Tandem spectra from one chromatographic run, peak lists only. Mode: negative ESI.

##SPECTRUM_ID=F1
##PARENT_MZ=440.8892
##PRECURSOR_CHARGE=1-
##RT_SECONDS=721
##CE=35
mz                  RelativeIntensity %
56.0498             2
66.9256             3
67.9930             2
130.9839            3
137.0046            2
146.9608            47
174.9557            100
288.9357            3
304.9138            62
311.1686            14
316.9837            4
//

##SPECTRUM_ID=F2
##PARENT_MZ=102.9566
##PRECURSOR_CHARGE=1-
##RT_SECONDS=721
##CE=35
mz                  RelativeIntensity %
50.0142             75
50.0174             72
50.0680             83
51.0772             85
51.9293             80
53.9869             74
53.9987             89
57.0124             99
57.9721             95
61.9400             100
64.9356             78
67.9743             83
70.8992             83
73.0509             79
76.9222             73
80.9182             80
83.1142             90
83.9667             76
83.9701             96
85.0466             83
86.0766             82
88.0347             76
89.0528             84
92.0917             96
94.9491             94
//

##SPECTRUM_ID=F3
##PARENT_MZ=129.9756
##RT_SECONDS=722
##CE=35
mz                  RelativeIntensity %
61.9881             100
//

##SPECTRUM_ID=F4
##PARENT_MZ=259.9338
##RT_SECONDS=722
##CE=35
mz                  RelativeIntensity %
61.9881             100
76.8865             3
100.9331            4
118.9656            4
146.9609            7
163.9508            14
187.8514            3
191.9459            35
//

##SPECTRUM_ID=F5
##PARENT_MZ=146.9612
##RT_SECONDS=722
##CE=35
mz                  RelativeIntensity %
61.9881             100
//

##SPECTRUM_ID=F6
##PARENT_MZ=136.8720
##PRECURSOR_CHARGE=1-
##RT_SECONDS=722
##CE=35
mz                  RelativeIntensity %
74.9092             91
89.9590             91
93.0341             100
106.8937            91
//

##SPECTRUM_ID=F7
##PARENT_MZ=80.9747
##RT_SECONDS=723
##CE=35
mz                  RelativeIntensity %
51.5758             85
51.7967             77
52.0260             78
59.0904             85
60.3579             84
65.3643             91
71.4703             80
79.1215             100
//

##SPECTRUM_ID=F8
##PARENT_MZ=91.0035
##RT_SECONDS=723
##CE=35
mz                  RelativeIntensity %
51.7617             91
57.6955             89
73.6362             88
88.1520             100
//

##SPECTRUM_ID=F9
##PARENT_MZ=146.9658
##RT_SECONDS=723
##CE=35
mz                  RelativeIntensity %
61.9880             100
//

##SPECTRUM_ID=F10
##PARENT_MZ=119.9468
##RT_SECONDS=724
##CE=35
mz                  RelativeIntensity %
61.9881             100
91.0884             3
//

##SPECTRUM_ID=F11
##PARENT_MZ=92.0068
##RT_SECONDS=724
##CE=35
mz                  RelativeIntensity %
51.3305             76
53.7692             81
58.4478             100
65.7821             86
71.4287             70
78.4669             88
//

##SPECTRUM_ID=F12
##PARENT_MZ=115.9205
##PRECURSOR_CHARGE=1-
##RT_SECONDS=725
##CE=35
mz                  RelativeIntensity %
50.1296             5
51.3389             5
57.8074             4
62.4621             5
68.6297             4
90.8090             4
99.9255             100
109.2097            4
115.9203            68
//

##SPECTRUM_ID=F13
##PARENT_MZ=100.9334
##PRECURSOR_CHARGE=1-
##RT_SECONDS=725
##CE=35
mz                  RelativeIntensity %
53.1179             90
56.3563             96
70.7216             96
71.4172             100
//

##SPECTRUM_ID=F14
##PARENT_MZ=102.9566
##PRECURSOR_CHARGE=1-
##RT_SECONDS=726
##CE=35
mz                  RelativeIntensity %
56.3272             84
66.7491             84
67.6993             85
87.3735             96
93.2500             93
100.8196            92
101.2939            100
//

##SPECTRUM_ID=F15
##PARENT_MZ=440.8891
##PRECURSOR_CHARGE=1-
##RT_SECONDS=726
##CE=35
mz                  RelativeIntensity %
56.0876             3
61.0590             3
61.9878             4
86.0141             3
146.9608            48
174.9557            100
264.7628            3
271.2526            3
304.9139            64
354.7542            3
//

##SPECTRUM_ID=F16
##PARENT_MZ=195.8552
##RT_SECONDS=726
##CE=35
mz                  RelativeIntensity %
56.0808             8
61.9880             100
89.0894             6
90.0180             7
110.9755            8
124.9978            7
130.9920            20
132.0565            8
185.2197            9
//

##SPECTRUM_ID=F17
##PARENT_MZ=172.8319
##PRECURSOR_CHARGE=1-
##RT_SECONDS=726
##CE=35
mz                  RelativeIntensity %
50.0378             10
70.9639             11
112.0466            10
172.8304            100
//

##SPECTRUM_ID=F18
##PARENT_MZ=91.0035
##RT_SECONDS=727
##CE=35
mz                  RelativeIntensity %
51.1842             100
71.3488             93
//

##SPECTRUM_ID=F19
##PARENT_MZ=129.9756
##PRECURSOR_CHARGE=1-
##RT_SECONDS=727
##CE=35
mz                  RelativeIntensity %
61.9880             100
//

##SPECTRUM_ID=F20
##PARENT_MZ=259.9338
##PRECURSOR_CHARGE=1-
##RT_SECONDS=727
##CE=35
mz                  RelativeIntensity %
61.9881             100
65.0421             4
110.8682            4
146.9604            5
163.9508            17
185.8493            4
191.9458            39
207.9596            4
//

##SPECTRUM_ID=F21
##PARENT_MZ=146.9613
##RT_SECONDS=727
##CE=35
mz                  RelativeIntensity %
61.9880             100
//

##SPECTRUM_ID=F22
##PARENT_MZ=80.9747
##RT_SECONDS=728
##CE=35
mz                  RelativeIntensity %
52.2051             78
60.4963             79
66.9034             100
68.8035             90
74.8549             97
//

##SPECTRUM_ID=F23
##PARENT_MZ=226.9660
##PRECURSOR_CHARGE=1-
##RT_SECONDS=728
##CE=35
mz                  RelativeIntensity %
51.9586             7
68.0544             7
70.9985             6
86.9934             12
92.9953             27
102.9882            29
130.9833            100
142.9919            21
158.9780            36
162.9988            12
210.8184            6
//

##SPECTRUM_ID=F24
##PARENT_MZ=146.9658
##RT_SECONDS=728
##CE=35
mz                  RelativeIntensity %
61.9881             100
//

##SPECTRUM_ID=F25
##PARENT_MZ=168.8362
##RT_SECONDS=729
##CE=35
mz                  RelativeIntensity %
61.9879             30
103.9991            24
141.8447            23
168.8358            100
//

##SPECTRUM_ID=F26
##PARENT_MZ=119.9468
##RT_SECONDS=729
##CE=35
mz                  RelativeIntensity %
58.2348             4
61.9880             100
65.1753             5
68.0332             4
90.4086             4
97.8519             4
//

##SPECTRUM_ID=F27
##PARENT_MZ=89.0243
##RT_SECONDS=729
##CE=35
mz                  RelativeIntensity %
57.3796             19
59.1781             21
63.6744             19
65.9896             22
71.0278             18
73.2370             21
89.0240             100
//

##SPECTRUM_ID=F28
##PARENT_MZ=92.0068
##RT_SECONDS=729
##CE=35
mz                  RelativeIntensity %
51.4698             93
53.7159             90
53.8070             100
65.7975             89
77.0511             96
83.2935             97
//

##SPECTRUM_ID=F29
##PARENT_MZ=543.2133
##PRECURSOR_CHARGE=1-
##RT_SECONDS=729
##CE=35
mz                  RelativeIntensity %
61.9879             7
76.8852             3
78.9587             18
149.0409            3
152.9954            100
174.9553            8
191.9457            5
208.9361            4
214.9515            5
240.1502            3
253.2175            12
284.1137            3
338.8929            4
359.2512            3
407.2214            9
496.2000            3
543.2126            43
//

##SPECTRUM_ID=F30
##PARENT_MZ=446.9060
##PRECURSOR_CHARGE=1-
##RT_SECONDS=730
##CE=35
mz                  RelativeIntensity %
61.9877             4
146.9608            27
150.8736            3
154.1548            3
158.9779            5
168.8265            3
174.9557            100
181.9173            3
242.9431            23
311.1690            5
369.2071            3
426.5139            3
//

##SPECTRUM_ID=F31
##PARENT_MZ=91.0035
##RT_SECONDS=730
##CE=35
mz                  RelativeIntensity %
50.1059             100
53.2690             89
55.4407             93
62.2503             89
70.0019             88
71.6469             99
84.4479             92
//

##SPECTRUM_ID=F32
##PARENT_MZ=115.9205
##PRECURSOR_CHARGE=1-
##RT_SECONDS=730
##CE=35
mz                  RelativeIntensity %
54.3331             6
61.3029             7
63.5234             7
67.9313             6
80.8177             7
99.9255             100
115.9204            66
//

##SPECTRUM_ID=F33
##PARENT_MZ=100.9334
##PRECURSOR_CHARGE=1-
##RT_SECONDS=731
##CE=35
mz                  RelativeIntensity %
56.2242             77
66.5690             91
66.9291             100
69.4973             82
84.5174             88
//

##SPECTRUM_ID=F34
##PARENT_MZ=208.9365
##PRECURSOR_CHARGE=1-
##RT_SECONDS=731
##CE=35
mz                  RelativeIntensity %
59.8995             26
61.9879             100
80.0241             32
104.9955            33
145.0076            47
179.7804            30
//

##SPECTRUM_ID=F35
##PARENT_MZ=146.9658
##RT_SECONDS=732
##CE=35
mz                  RelativeIntensity %
61.9881             100
//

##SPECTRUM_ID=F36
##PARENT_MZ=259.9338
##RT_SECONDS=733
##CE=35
mz                  RelativeIntensity %
61.9881             100
75.9006             5
75.9960             6
82.9561             5
130.0127            6
146.9608            8
163.9509            12
191.9456            43
194.9485            6
//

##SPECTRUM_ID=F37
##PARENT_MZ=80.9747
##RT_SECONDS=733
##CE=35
mz                  RelativeIntensity %
54.3534             81
58.5352             100
63.2476             84
63.4622             96
64.0198             85
71.1126             75
74.3403             83
74.9851             94
77.5039             97
//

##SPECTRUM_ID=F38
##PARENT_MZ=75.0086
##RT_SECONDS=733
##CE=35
mz                  RelativeIntensity %
60.8608             37
66.5529             39
67.3423             36
68.5370             35
75.0084             100
//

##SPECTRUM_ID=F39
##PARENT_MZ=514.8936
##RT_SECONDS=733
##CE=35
mz                  RelativeIntensity %
61.9103             4
104.1366            4
146.9605            15
154.1430            4
164.9264            4
172.2000            5
174.9558            100
191.9461            4
228.2154            4
242.9433            39
310.9302            12
350.1137            4
366.0808            4
//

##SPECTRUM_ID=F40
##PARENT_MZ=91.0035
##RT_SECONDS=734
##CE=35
mz                  RelativeIntensity %
55.6849             67
60.5767             76
64.0603             100
68.5019             68
70.9872             81
82.1350             70
85.7236             75
//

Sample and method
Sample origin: Vibrio cholerae
Acquired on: Thermo Fusion Orbitrap
Study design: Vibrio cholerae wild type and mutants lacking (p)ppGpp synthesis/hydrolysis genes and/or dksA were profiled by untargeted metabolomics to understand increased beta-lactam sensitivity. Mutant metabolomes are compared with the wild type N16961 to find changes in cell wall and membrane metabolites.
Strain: N16961 background
Material: bacterial cells
Method: rp neg
Sample: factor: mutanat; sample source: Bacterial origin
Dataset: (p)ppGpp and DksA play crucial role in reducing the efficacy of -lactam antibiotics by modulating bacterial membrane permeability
